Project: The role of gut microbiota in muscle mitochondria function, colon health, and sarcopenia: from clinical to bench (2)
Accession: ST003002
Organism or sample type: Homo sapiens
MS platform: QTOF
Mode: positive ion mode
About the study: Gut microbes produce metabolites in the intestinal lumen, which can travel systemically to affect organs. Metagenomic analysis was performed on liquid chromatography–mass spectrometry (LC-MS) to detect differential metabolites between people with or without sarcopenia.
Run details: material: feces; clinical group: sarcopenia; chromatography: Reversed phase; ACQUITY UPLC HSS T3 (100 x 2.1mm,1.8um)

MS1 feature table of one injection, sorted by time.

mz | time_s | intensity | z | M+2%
152.986 | 104 | 5.6e2 | - | -
153.979 | 104 | 4.4e2 | - | -
172.097 | 104 | 3.1e2 | - | -
185.128 | 104 | 2.5e2 | - | -
170.002 | 104 | 6.3e2 | - | -
226.144 | 104 | 5.1e2 | - | -
335.110 | 104 | 3.6e2 | - | -
194.120 | 104 | 3.2e2 | - | -
245.160 | 104 | 3.1e2 | - | -
361.207 | 105 | 8.7e2 | - | -
145.008 | 105 | 7.3e2 | - | -
334.215 | 105 | 6.6e2 | - | -
475.140 | 105 | 4.5e2 | - | -
96.962 | 105 | 3.9e2 | - | -
61.527 | 105 | 2.8e2 | - | -
175.028 | 105 | 9.3e2 | - | -
122.964 | 105 | 4.1e2 | - | -
74.061 | 105 | 3.8e2 | - | -
168.065 | 106 | 1.0e3 | - | -
234.153 | 106 | 5.8e2 | - | -
284.233 | 106 | 4.5e2 | - | -
320.197 | 106 | 2.6e2 | - | -
141.040 | 106 | 8.1e2 | - | -
223.144 | 106 | 5.7e2 | - | -
329.128 | 106 | 5.6e2 | - | -
211.084 | 106 | 5.4e2 | - | -
250.094 | 106 | 5.2e2 | - | -
158.937 | 106 | 4.8e2 | - | -
209.128 | 106 | 4.3e2 | - | -
268.176 | 106 | 4.1e2 | - | -
212.091 | 106 | 3.3e2 | - | -
69.515 | 106 | 2.5e2 | - | -
255.086 | 107 | 4.0e2 | - | -
249.127 | 107 | 3.4e2 | - | -
156.139 | 107 | 7.8e2 | - | -
252.109 | 108 | 1.1e3 | - | -
463.237 | 108 | 4.6e2 | - | -
290.170 | 108 | 4.3e2 | - | -
681.318 | 108 | 4.1e2 | - | -
286.035 | 108 | 4.0e2 | - | -
273.097 | 108 | 3.7e2 | - | -
191.022 | 108 | 3.3e2 | - | -
229.117 | 108 | 2.7e2 | - | -
119.073 | 108 | 2.3e2 | - | -
149.060 | 108 | 1.5e3 | - | -
456.185 | 108 | 1.4e3 | - | -
160.076 | 108 | 1.2e3 | - | -
91.055 | 108 | 1.2e3 | - | -
175.008 | 108 | 8.4e2 | - | -
339.038 | 108 | 7.9e2 | - | -
295.128 | 108 | 6.5e2 | - | -
210.050 | 108 | 5.8e2 | - | -
227.102 | 108 | 5.8e2 | - | -
369.111 | 108 | 4.3e2 | - | -
282.144 | 108 | 3.6e2 | - | -
79.055 | 109 | 1.6e3 | - | -
204.033 | 109 | 9.6e2 | - | -
93.070 | 109 | 9.1e2 | - | -
267.028 | 109 | 7.8e2 | - | -
105.045 | 109 | 5.0e2 | - | -
780.294 | 109 | 3.9e2 | - | -
279.018 | 109 | 3.4e2 | - | -
170.129 | 109 | 3.7e2 | - | -
390.653 | 109 | 3.2e2 | - | -
297.154 | 110 | 1.5e3 | - | -
112.076 | 110 | 7.2e2 | - | -
299.044 | 110 | 4.9e2 | - | -
81.070 | 110 | 2.8e2 | - | -
315.104 | 110 | 1.3e3 | - | -
70.958 | 110 | 7.9e2 | - | -
242.150 | 110 | 5.9e2 | - | -
258.217 | 110 | 4.2e2 | - | -
320.182 | 111 | 3.3e2 | - | -
167.056 | 111 | 1.6e3 | - | -
143.118 | 111 | 1.0e3 | - | -
249.133 | 111 | 9.9e2 | - | -
563.220 | 111 | 9.8e2 | 1 | -
282.115 | 111 | 8.5e2 | - | -
188.128 | 111 | 3.8e2 | - | -
159.994 | 111 | 3.6e2 | - | -
537.273 | 111 | 3.4e2 | - | -
145.051 | 111 | 2.8e2 | - | -
187.064 | 112 | 1.1e3 | - | -
361.100 | 112 | 4.4e2 | - | -
127.050 | 112 | 1.1e3 | - | -
180.063 | 112 | 9.4e2 | - | -
371.190 | 112 | 7.1e2 | - | -
341.157 | 112 | 4.6e2 | - | -
331.950 | 112 | 4.5e2 | - | -
243.134 | 113 | 1.7e3 | - | -
285.094 | 113 | 8.7e2 | - | -
255.132 | 113 | 6.2e2 | - | -
74.060 | 113 | 5.2e2 | - | -
526.242 | 113 | 3.9e2 | - | -
128.952 | 113 | 3.3e2 | - | -
327.047 | 113 | 3.2e2 | - | -
311.073 | 113 | 6.7e2 | - | -
186.076 | 113 | 6.4e2 | - | -
126.022 | 113 | 4.8e2 | - | -
304.187 | 113 | 4.4e2 | - | -
163.038 | 113 | 3.7e2 | - | -
245.103 | 113 | 2.8e2 | - | -
139.074 | 113 | 2.6e2 | - | -
141.066 | 113 | 2.4e2 | - | -
154.049 | 114 | 9.5e2 | - | -
249.128 | 114 | 9.3e2 | - | -
225.121 | 114 | 8.6e2 | - | -
209.102 | 114 | 6.9e2 | - | -
267.108 | 114 | 4.2e2 | - | -
91.015 | 114 | 3.6e2 | - | -
309.138 | 114 | 3.0e2 | - | -
102.969 | 114 | 8.0e2 | - | -
231.134 | 114 | 5.6e2 | - | -
98.962 | 114 | 5.1e2 | - | -
253.115 | 114 | 4.4e2 | - | -
332.181 | 114 | 4.0e2 | - | -
157.134 | 114 | 3.7e2 | - | -
244.104 | 114 | 3.7e2 | - | -
158.118 | 115 | 4.3e2 | - | -
273.097 | 115 | 3.3e2 | - | -
308.171 | 115 | 7.7e2 | - | -
290.170 | 116 | 6.3e2 | - | -
256.086 | 116 | 4.9e2 | - | -
267.127 | 116 | 1.8e3 | 1 | -
83.050 | 116 | 8.8e2 | - | -
231.019 | 116 | 7.1e2 | - | -
156.139 | 116 | 5.4e2 | - | -
431.018 | 116 | 5.1e2 | - | -
403.972 | 116 | 4.7e2 | - | -
235.995 | 116 | 4.4e2 | - | -
379.114 | 116 | 3.9e2 | - | -
290.118 | 116 | 3.5e2 | - | -
237.124 | 117 | 9.6e2 | - | -
56.050 | 117 | 6.7e2 | - | -
275.065 | 117 | 6.1e2 | - | -
111.061 | 117 | 5.8e2 | - | -
250.143 | 117 | 4.5e2 | - | -
382.089 | 117 | 4.5e2 | - | -
370.102 | 117 | 4.0e2 | - | -
454.169 | 117 | 3.3e2 | - | -
284.109 | 117 | 1.8e3 | 1 | -
249.163 | 117 | 1.7e3 | - | -
72.045 | 117 | 1.6e3 | - | -
450.151 | 117 | 1.5e3 | - | -
289.040 | 117 | 1.4e3 | - | -
221.126 | 117 | 1.1e3 | - | -
176.570 | 117 | 1.0e3 | - | -
295.011 | 117 | 9.9e2 | - | -
348.052 | 117 | 9.6e2 | - | -
252.055 | 117 | 9.5e2 | - | -
351.083 | 117 | 8.9e2 | - | -
288.032 | 117 | 8.7e2 | - | -
254.071 | 117 | 8.4e2 | - | -
287.045 | 117 | 8.4e2 | - | -
158.140 | 117 | 8.2e2 | - | -
253.064 | 117 | 8.1e2 | - | -
291.038 | 117 | 6.1e2 | - | -
237.091 | 117 | 5.6e2 | - | -
241.113 | 117 | 5.6e2 | - | -
107.967 | 117 | 5.5e2 | - | -
375.071 | 117 | 5.5e2 | - | -
434.131 | 117 | 5.5e2 | - | -
259.123 | 117 | 5.4e2 | - | -
316.058 | 117 | 5.0e2 | - | -
402.071 | 117 | 4.9e2 | - | -
311.089 | 117 | 4.8e2 | - | -
335.107 | 117 | 4.6e2 | - | -
434.175 | 117 | 4.4e2 | - | -
264.069 | 117 | 4.1e2 | - | -
106.084 | 117 | 3.8e2 | - | -
212.021 | 117 | 3.7e2 | - | -
55.055 | 118 | 1.2e3 | - | -
242.113 | 118 | 8.9e2 | - | -
311.127 | 118 | 8.4e2 | - | -
373.029 | 118 | 8.0e2 | - | -
212.059 | 118 | 7.3e2 | - | -
389.007 | 118 | 7.2e2 | - | -
356.158 | 118 | 6.8e2 | - | -
335.063 | 118 | 6.1e2 | - | -
183.068 | 118 | 5.9e2 | - | -
257.091 | 118 | 5.4e2 | - | -
310.081 | 118 | 5.2e2 | - | -
386.113 | 118 | 4.8e2 | - | -
161.594 | 118 | 4.7e2 | - | -
315.051 | 118 | 4.3e2 | - | -
390.653 | 118 | 3.6e2 | - | -
350.050 | 118 | 3.6e2 | - | -
153.995 | 118 | 3.5e2 | - | -
295.097 | 118 | 3.1e2 | - | -
119.551 | 118 | 1.0e3 | - | -
202.037 | 118 | 5.8e2 | - | -
283.021 | 118 | 5.4e2 | - | -
174.000 | 118 | 4.9e2 | - | -
189.971 | 118 | 4.8e2 | - | -
153.139 | 118 | 4.7e2 | - | -
282.192 | 118 | 4.1e2 | - | -
274.175 | 118 | 3.5e2 | - | -
439.123 | 118 | 3.1e2 | - | -
280.046 | 119 | 1.8e3 | 1 | -
90.029 | 119 | 8.7e2 | - | -
455.101 | 119 | 5.3e2 | - | -
271.034 | 119 | 5.1e2 | - | -
184.064 | 119 | 5.0e2 | - | -
109.991 | 119 | 4.4e2 | - | -
356.034 | 119 | 4.4e2 | - | -
104.993 | 119 | 4.2e2 | - | -
112.992 | 119 | 4.1e2 | - | -
248.984 | 119 | 3.3e2 | - | -
247.128 | 119 | 7.7e2 | - | -
98.536 | 119 | 7.5e2 | - | -
194.104 | 119 | 3.9e2 | - | -
276.058 | 119 | 3.7e2 | - | -
234.128 | 120 | 3.5e2 | - | -
267.108 | 120 | 2.7e2 | - | -
279.134 | 120 | 9.9e2 | - | -
196.108 | 120 | 6.6e2 | - | -
448.203 | 121 | 1.8e3 | 1 | -
253.153 | 121 | 5.3e2 | - | -
317.182 | 121 | 5.1e2 | - | -
156.978 | 121 | 4.0e2 | - | -
131.930 | 121 | 3.4e2 | - | -
143.020 | 121 | 3.4e2 | - | -
126.021 | 121 | 3.1e2 | - | -
633.292 | 121 | 1.1e3 | 1 | -
70.958 | 121 | 7.1e2 | - | -
112.075 | 121 | 5.0e2 | - | -
223.107 | 121 | 4.8e2 | - | -
89.059 | 121 | 4.8e2 | - | -
311.074 | 121 | 4.1e2 | - | -
221.092 | 121 | 3.4e2 | - | -
354.184 | 122 | 1.8e3 | 1 | -
233.079 | 122 | 4.9e2 | - | -
142.086 | 122 | 4.5e2 | - | -
283.125 | 122 | 4.0e2 | - | -
158.937 | 122 | 3.1e2 | - | -
347.192 | 122 | 3.0e2 | - | -
357.133 | 122 | 1.3e3 | - | -
401.189 | 122 | 9.3e2 | - | -
84.045 | 122 | 4.3e2 | - | -
277.191 | 122 | 4.0e2 | - | -
118.086 | 122 | 3.8e2 | - | -
111.526 | 123 | 1.4e3 | - | -
98.024 | 123 | 8.7e2 | - | -
274.037 | 123 | 7.6e2 | - | -
116.035 | 123 | 5.3e2 | - | -
120.531 | 123 | 5.0e2 | - | -
332.181 | 123 | 4.5e2 | - | -
113.060 | 123 | 3.3e2 | - | -
320.196 | 123 | 1.3e3 | - | -
128.002 | 123 | 1.0e3 | - | -
70.029 | 123 | 9.2e2 | - | -
264.082 | 123 | 9.2e2 | - | -
124.076 | 123 | 8.8e2 | - | -
318.086 | 123 | 7.1e2 | - | -
316.106 | 123 | 7.0e2 | - | -
359.265 | 123 | 6.7e2 | - | -
67.054 | 123 | 5.4e2 | - | -
315.063 | 123 | 5.1e2 | - | -
483.188 | 123 | 5.0e2 | - | -
273.191 | 123 | 4.9e2 | - | -
85.065 | 123 | 4.6e2 | - | -
153.980 | 123 | 4.5e2 | - | -
130.038 | 123 | 3.9e2 | - | -
575.144 | 123 | 3.8e2 | - | -
302.108 | 123 | 3.8e2 | - | -
340.067 | 123 | 3.6e2 | - | -
299.092 | 124 | 1.0e3 | - | -
95.049 | 124 | 7.7e2 | - | -
499.156 | 124 | 4.8e2 | - | -
363.024 | 124 | 3.8e2 | - | -
115.539 | 124 | 2.3e2 | - | -
377.084 | 125 | 1.0e3 | - | -
206.138 | 125 | 7.0e2 | - | -
348.176 | 125 | 4.0e2 | - | -
393.057 | 125 | 2.9e2 | - | -
165.054 | 125 | 1.0e3 | - | -
395.067 | 125 | 3.9e2 | - | -
151.112 | 125 | 3.9e2 | - | -
123.045 | 125 | 3.7e2 | - | -
374.144 | 126 | 1.4e3 | - | -
379.099 | 126 | 1.2e3 | - | -
154.097 | 126 | 8.6e2 | - | -
707.328 | 126 | 7.7e2 | - | -
451.054 | 126 | 4.0e2 | - | -
136.076 | 126 | 3.8e2 | - | -
91.056 | 126 | 3.7e2 | - | -
116.071 | 126 | 1.6e3 | - | -
295.165 | 126 | 1.2e3 | - | -
253.118 | 126 | 7.7e2 | - | -
163.039 | 126 | 5.7e2 | - | -
265.157 | 126 | 5.7e2 | - | -
345.212 | 126 | 5.3e2 | - | -
204.068 | 126 | 5.0e2 | - | -
193.097 | 126 | 4.8e2 | - | -
302.208 | 126 | 4.6e2 | - | -
136.928 | 126 | 4.5e2 | - | -
126.022 | 126 | 4.1e2 | - | -
395.186 | 126 | 4.1e2 | - | -
160.076 | 126 | 3.6e2 | - | -
326.204 | 126 | 3.1e2 | - | -
247.129 | 127 | 1.1e3 | - | -
151.075 | 127 | 8.2e2 | - | -
177.102 | 127 | 8.2e2 | - | -
176.989 | 127 | 5.9e2 | - | -
317.181 | 127 | 4.8e2 | - | -
283.078 | 127 | 3.3e2 | - | -
113.963 | 127 | 5.7e2 | - | -
71.953 | 127 | 4.6e2 | - | -
290.170 | 127 | 4.2e2 | - | -
280.128 | 128 | 5.7e2 | - | -
272.937 | 128 | 3.1e2 | - | -
637.215 | 128 | 9.8e2 | 1 | -
145.008 | 128 | 5.2e2 | - | -
289.939 | 128 | 4.8e2 | - | -
635.198 | 128 | 3.8e2 | - | -
77.038 | 128 | 2.7e2 | - | -
345.178 | 129 | 1.4e3 | - | -
82.998 | 129 | 1.2e3 | - | -
171.966 | 129 | 5.6e2 | - | -
125.026 | 129 | 4.7e2 | - | -
101.008 | 129 | 3.2e2 | - | -
96.962 | 129 | 3.1e2 | - | -
267.108 | 129 | 2.6e2 | - | -
445.228 | 129 | 6.6e2 | - | -
294.144 | 129 | 6.2e2 | - | -
352.222 | 129 | 4.9e2 | - | -
136.929 | 129 | 4.8e2 | - | -
371.191 | 129 | 4.6e2 | - | -
318.166 | 129 | 4.5e2 | - | -
206.118 | 129 | 4.4e2 | - | -
375.187 | 129 | 4.4e2 | - | -
111.984 | 129 | 3.3e2 | - | -
200.074 | 130 | 7.3e2 | - | -
191.022 | 130 | 3.2e2 | - | -
361.148 | 130 | 2.9e2 | - | -
93.070 | 130 | 3.9e2 | - | -
356.708 | 130 | 2.6e2 | - | -
223.107 | 131 | 1.1e3 | - | -
192.142 | 131 | 6.0e2 | - | -
387.270 | 131 | 4.7e2 | - | -
781.364 | 131 | 4.4e2 | - | -
156.139 | 131 | 1.5e3 | - | -
172.978 | 131 | 1.4e3 | - | -
174.964 | 131 | 6.1e2 | - | -
331.197 | 131 | 5.8e2 | - | -
404.169 | 131 | 5.3e2 | - | -
278.187 | 131 | 4.1e2 | - | -
474.243 | 131 | 4.0e2 | - | -
187.064 | 132 | 1.2e3 | - | -
244.117 | 132 | 6.0e2 | - | -
98.962 | 132 | 5.3e2 | - | -
317.114 | 132 | 4.2e2 | - | -
143.020 | 132 | 3.8e2 | - | -
219.133 | 132 | 3.3e2 | - | -
175.028 | 132 | 8.2e2 | - | -
157.974 | 132 | 5.8e2 | - | -
84.081 | 132 | 4.1e2 | - | -
136.076 | 132 | 3.0e2 | - | -
131.950 | 133 | 1.0e3 | - | -
225.073 | 133 | 7.4e2 | - | -
194.038 | 133 | 8.9e2 | - | -
348.176 | 133 | 6.6e2 | - | -
68.994 | 133 | 5.7e2 | - | -
83.050 | 133 | 5.3e2 | - | -
332.181 | 133 | 5.1e2 | - | -
307.167 | 133 | 4.7e2 | - | -
158.937 | 133 | 3.7e2 | - | -
283.079 | 133 | 3.1e2 | - | -
295.174 | 134 | 1.6e3 | - | -
225.123 | 134 | 1.6e3 | - | -
270.193 | 134 | 1.3e3 | - | -
194.067 | 134 | 8.2e2 | - | -
255.133 | 134 | 6.9e2 | - | -
279.092 | 134 | 5.4e2 | - | -
267.133 | 134 | 1.4e3 | - | -
99.979 | 134 | 1.0e3 | - | -
288.191 | 134 | 6.4e2 | - | -
53.020 | 134 | 5.6e2 | - | -
542.249 | 134 | 5.5e2 | - | -
469.222 | 134 | 3.9e2 | - | -
331.950 | 134 | 3.8e2 | - | -
272.937 | 134 | 3.0e2 | - | -
296.170 | 134 | 2.8e2 | - | -
115.954 | 134 | 2.7e2 | - | -
114.092 | 135 | 1.3e3 | - | -
131.930 | 135 | 5.4e2 | - | -
274.176 | 135 | 5.3e2 | - | -
112.953 | 135 | 4.7e2 | - | -
346.197 | 135 | 4.6e2 | - | -
519.263 | 135 | 3.3e2 | - | -
126.091 | 135 | 1.2e3 | - | -
207.111 | 135 | 1.1e3 | - | -
302.208 | 135 | 6.2e2 | - | -
222.076 | 135 | 6.0e2 | - | -
143.118 | 135 | 5.4e2 | - | -
211.104 | 135 | 5.0e2 | - | -
318.216 | 135 | 3.2e2 | - | -
304.179 | 136 | 1.3e3 | - | -
269.100 | 136 | 6.3e2 | - | -
162.054 | 136 | 6.2e2 | - | -
